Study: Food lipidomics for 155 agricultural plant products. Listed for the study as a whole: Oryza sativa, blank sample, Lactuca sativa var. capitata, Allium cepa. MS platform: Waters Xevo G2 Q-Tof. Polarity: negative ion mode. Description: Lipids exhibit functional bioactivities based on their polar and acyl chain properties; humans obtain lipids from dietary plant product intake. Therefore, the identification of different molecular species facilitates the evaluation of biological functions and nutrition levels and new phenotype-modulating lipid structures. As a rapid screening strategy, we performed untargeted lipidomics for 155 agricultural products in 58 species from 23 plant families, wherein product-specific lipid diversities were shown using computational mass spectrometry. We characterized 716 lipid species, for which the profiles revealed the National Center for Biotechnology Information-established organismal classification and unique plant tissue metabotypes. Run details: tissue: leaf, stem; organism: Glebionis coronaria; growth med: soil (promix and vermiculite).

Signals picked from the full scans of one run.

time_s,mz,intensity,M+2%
674,148.051,1.7e2,-
675,672.461,4.8e2,-
675,158.970,3.9e2,-
675,150.068,1.9e2,-
675,951.502,1.4e2,-
675,952.529,1.9e2,-
676,182.834,1.4e2,-
676,320.714,2.1e2,-
676,756.451,2.8e2,-
676,696.474,2.7e2,-
676,127.052,1.8e2,-
676,428.633,1.6e2,-
676,937.541,2.4e2,-
677,669.450,5.7e2,-
677,324.715,2.2e2,-
677,106.042,1.6e2,-
677,245.948,2.2e2,-
677,197.805,1.8e2,-
677,673.489,1.4e2,-
678,696.463,3.9e2,-
678,144.877,2.8e2,-
678,122.033,1.7e2,-
678,757.465,1.6e2,-
678,795.437,1.6e2,-
678,697.475,4.8e2,-
678,694.453,3.1e2,-
678,158.972,3.0e2,-
678,485.290,2.0e2,-
678,221.838,1.9e2,-
679,106.039,2.2e2,-
679,672.474,4.2e2,-
680,485.285,1.5e2,-
680,187.942,3.1e2,-
680,756.441,2.4e2,-
680,813.395,1.7e2,-
681,146.965,3.5e2,-
681,157.932,1.9e2,-
681,142.882,3.1e2,-
681,158.974,6.4e2,-
681,144.882,5.7e2,-
